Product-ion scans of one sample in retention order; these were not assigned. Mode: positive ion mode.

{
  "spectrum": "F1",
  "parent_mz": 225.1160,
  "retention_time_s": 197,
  "mzs": [91.056,101.949,106.076,107.089,116.029,116.970,117.069,119.087,137.096,138.967,154.064,158.971,160.020,170.946,201.026,209.958,212.938,213.924],
  "intensities": [43,75,43,41,40,51,43,100,64,47,60,57,41,40,44,52,43,52]
}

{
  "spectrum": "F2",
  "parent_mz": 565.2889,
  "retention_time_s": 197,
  "mzs": [179.035,269.123,271.935,311.210,327.134,373.903,377.343,390.032,433.337,435.855,450.722,461.312,477.029,493.282,518.735,527.013,563.153,565.295],
  "intensities": [20,15,20,15,14,14,14,17,14,17,18,14,15,17,15,17,18,100]
}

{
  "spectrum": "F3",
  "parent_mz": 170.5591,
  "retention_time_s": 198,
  "mzs": [106.965,110.976,116.934,123.037,127.043,128.020,129.074,132.037,133.981,134.945,136.045,137.053,137.070,139.007,142.980,146.062,152.954,168.969],
  "intensities": [57,69,84,47,57,56,48,59,100,99,54,49,50,76,48,54,84,50]
}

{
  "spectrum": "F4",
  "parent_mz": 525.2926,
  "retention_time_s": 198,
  "mzs": [172.048,175.076,221.044,230.089,239.062,269.133,280.168,309.149,332.411,342.894,357.873,368.210,384.982,399.105,417.802,436.654,445.359,525.292],
  "intensities": [8,9,17,10,14,8,8,8,10,8,9,8,9,8,9,9,8,100]
}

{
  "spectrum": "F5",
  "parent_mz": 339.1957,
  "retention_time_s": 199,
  "mzs": [136.076,137.087,163.088,164.074,175.127,176.081,181.100,196.097,200.057,224.917,254.888,255.032,257.068,287.875,294.907,300.049,312.933,324.089],
  "intensities": [40,65,78,62,45,43,77,100,42,39,66,50,47,39,41,54,45,39]
}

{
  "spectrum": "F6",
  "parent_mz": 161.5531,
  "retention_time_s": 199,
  "mzs": [88.950,92.012,97.962,101.951,104.016,106.966,115.969,119.028,121.021,121.067,124.977,133.979,136.081,140.028,141.043,142.985,149.033,154.959],
  "intensities": [32,31,37,32,32,38,99,34,41,32,85,100,34,32,35,77,32,32]
}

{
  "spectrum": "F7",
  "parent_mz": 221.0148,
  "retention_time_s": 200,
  "mzs": [109.065,132.998,134.947,135.038,137.921,149.098,153.956,157.928,162.931,163.002,170.966,188.972,190.925,191.021,192.036,193.045,210.056,211.993],
  "intensities": [59,84,75,76,53,54,53,68,53,83,57,51,57,51,100,56,51,51]
}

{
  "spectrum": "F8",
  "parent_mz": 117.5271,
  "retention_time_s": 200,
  "mzs": [90.119,91.054,97.991,113.963],
  "intensities": [38,100,73,86]
}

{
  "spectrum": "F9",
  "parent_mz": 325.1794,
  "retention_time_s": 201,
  "mzs": [98.980,124.077,126.093,127.093,136.078,137.058,164.073,165.055,165.074,166.063,182.083,196.096,203.078,219.930,233.148,239.936,270.925,307.723],
  "intensities": [12,26,35,17,100,28,78,26,13,13,46,12,11,13,11,14,13,12]
}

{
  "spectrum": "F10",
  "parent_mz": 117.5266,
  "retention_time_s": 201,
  "mzs": [91.056,113.961],
  "intensities": [100,56]
}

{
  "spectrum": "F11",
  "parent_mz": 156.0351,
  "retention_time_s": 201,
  "mzs": [88.951,94.964,97.958,106.963,111.960,116.930,124.973,125.975,128.991,133.980,134.942,134.983,138.962,142.988,146.965,149.999,152.951,153.037],
  "intensities": [52,29,34,70,29,26,68,26,24,99,100,26,28,58,30,24,29,33]
}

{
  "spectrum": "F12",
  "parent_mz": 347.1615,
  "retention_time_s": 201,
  "mzs": [107.048,109.992,143.119,147.115,173.126,204.068,209.163,217.018,230.936,233.895,260.904,260.976,269.920,270.925,286.146,291.992,313.747,320.887],
  "intensities": [53,49,61,56,49,100,52,62,75,68,52,51,49,54,49,58,71,55]
}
